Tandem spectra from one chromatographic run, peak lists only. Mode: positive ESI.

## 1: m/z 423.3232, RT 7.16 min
strong (>30%): 378.265
medium (5-30%): 377.263 423.322

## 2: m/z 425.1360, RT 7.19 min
strong (>30%): 379.268
medium (5-30%): 378.266 380.271

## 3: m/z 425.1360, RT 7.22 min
strong (>30%): 379.286
medium (5-30%): 210.169 378.306 380.341 407.342 408.277
weak (<5%): 324.335 365.254

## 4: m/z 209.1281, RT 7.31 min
strong (>30%): 126.034 191.124
medium (5-30%): 85.090 125.133 133.060 135.044 163.140 165.192 167.205 167.878 181.220 209.125

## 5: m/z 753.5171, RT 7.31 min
strong (>30%): 376.259 377.262 378.265
weak (<5%): 280.754 604.917

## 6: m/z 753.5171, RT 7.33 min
strong (>30%): 376.290 377.302 378.285

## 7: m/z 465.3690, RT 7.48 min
strong (>30%): 376.324 377.427 378.316
medium (5-30%): 250.226 367.405 381.179 388.328 402.315 403.856 405.339 420.427 447.309 448.355 456.513
weak (<5%): 221.189 243.064 389.401 392.443 409.261

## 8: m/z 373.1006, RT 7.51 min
strong (>30%): 122.889 302.169

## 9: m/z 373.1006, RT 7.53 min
strong (>30%): 355.220 356.260
medium (5-30%): 111.039 139.101 140.116 193.246 197.029 207.106 215.242 239.142 241.212 252.239 255.306 257.211 259.072 263.307 271.250 281.180 283.330 301.084 307.266 310.380 313.236 315.338 327.237 328.657 331.872 345.378 357.243 365.003
weak (<5%): 134.947 169.127 191.151 243.221 280.343

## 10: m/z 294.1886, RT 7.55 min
strong (>30%): 209.142 210.085 276.319 277.291
medium (5-30%): 126.069 165.137 166.792 182.145 192.112 211.109 219.234 221.254 248.241 250.211 258.282

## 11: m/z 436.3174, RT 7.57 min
strong (>30%): 376.364 377.329
medium (5-30%): 378.315 391.394
weak (<5%): 335.154 418.435

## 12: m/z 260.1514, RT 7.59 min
strong (>30%): 204.152 217.121 218.143 242.219
medium (5-30%): 88.120 119.006 134.173 151.101 153.173 155.177 169.218 171.016 173.865 176.025 197.178 198.247 199.170 200.196 201.191 203.033 215.120 224.192 225.149 243.176

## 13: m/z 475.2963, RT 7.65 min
strong (>30%): 376.317 419.284
medium (5-30%): 363.231

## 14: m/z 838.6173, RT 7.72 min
strong (>30%): 653.844
medium (5-30%): 461.326 462.291 528.776 635.804 653.070 706.054 741.476 797.746 818.791
weak (<5%): 753.462

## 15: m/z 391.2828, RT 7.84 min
strong (>30%): 148.939 279.127
medium (5-30%): 113.114 166.975 261.016 306.148 307.245 363.407 373.328

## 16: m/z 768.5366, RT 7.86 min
strong (>30%): 376.389 393.411 751.396
medium (5-30%): 323.267 485.208 486.243 732.415

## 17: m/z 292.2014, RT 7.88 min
strong (>30%): 209.224 210.222 274.239
medium (5-30%): 126.122 221.771 273.299 275.268

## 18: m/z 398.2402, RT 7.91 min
strong (>30%): 380.326 381.306
medium (5-30%): 241.136 294.292 296.263 306.327 314.280 326.387 335.138 337.327 338.044 353.367 356.396 363.302 383.762
weak (<5%): 137.079 195.236 265.259 305.279

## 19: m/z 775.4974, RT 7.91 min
strong (>30%): 398.240 399.244 400.247

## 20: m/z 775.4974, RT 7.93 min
strong (>30%): 398.273 399.283 400.284

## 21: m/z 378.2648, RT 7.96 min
strong (>30%): 293.271 294.244 303.289 359.321
medium (5-30%): 209.135 210.134 295.213 302.273 304.307 360.413

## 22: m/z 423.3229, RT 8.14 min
strong (>30%): 378.265
medium (5-30%): 377.263

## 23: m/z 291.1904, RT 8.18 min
strong (>30%): 273.162
medium (5-30%): 141.039 149.072 151.101 163.152 165.175 175.096 187.158 189.126 193.194 203.236 205.141 217.168 221.152 229.245 231.110 233.095 234.129 243.221 245.176 255.152 263.239 274.115
weak (<5%): 184.856

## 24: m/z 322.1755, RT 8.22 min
strong (>30%): 266.194 304.305
medium (5-30%): 220.100 248.087 249.188 258.281 262.084 264.204 276.153 277.212 278.288 287.279 288.878 290.335 305.245
weak (<5%): 135.144 152.130 181.169 247.170 303.357

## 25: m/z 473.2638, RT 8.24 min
strong (>30%): 413.184 415.338 428.488 455.318
medium (5-30%): 117.999 142.888 197.148 206.053 211.262 237.262 240.012 300.288 318.297 321.346 352.191 353.160 354.194 357.287 369.308 374.293 379.383 381.204 391.264 400.682 401.336 410.443 412.398 414.275 429.448 437.102 438.723 439.366 447.095 454.467 456.331 464.869

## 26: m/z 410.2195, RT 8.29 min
strong (>30%): 309.236 392.301 393.405
medium (5-30%): 308.177 326.378 327.282 336.365 347.359 352.400 363.338 365.406 375.369 391.456
weak (<5%): 335.407

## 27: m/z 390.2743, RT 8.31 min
strong (>30%): 306.309 372.450
medium (5-30%): 119.102 163.095 187.161 195.812 207.127 209.245 210.190 211.153 219.221 277.313 288.324 294.300 302.369 308.287 321.163 327.294 330.221 332.812 334.255 354.100 359.330 382.005 386.676
weak (<5%): 179.227 236.286 344.381

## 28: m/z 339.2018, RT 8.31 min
strong (>30%): 105.033 281.258 321.241
medium (5-30%): 119.947 149.059 205.046 217.087 221.152 241.297 261.091 278.851 296.866

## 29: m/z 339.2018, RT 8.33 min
strong (>30%): 279.236 281.208 321.308
medium (5-30%): 104.952 135.028 137.020 153.082 155.024 181.037 195.213 213.088 217.119 247.242 251.175 253.177 257.160 261.251 293.241 295.320 303.238 311.264 322.237
weak (<5%): 156.176 223.165 227.055 267.206 275.287 307.281

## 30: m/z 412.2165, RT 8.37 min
strong (>30%): 310.231 311.187 394.388 395.452
medium (5-30%): 156.100 167.152 182.970 189.198 209.115 227.259 228.181 245.253 298.282 309.304 324.251 325.256 328.292 329.247 332.311 336.315 337.355 338.198 339.286 340.361 349.341 351.197 353.197 366.221 370.428 374.400 403.107 403.903
weak (<5%): 109.125 184.088 305.256 393.293

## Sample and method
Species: Homo sapiens
Instrument: LTQ Orbitrap Velos
Preparation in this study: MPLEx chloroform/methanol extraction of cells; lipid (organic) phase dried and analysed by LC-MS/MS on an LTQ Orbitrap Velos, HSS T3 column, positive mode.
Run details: treatment: icMERS-CoV infection; material: primary lung fibroblasts; time: 12 h; method: lipidomics LC-MS/MS, positive mode, HSS T3, LTQ Orbitrap Velos
Project: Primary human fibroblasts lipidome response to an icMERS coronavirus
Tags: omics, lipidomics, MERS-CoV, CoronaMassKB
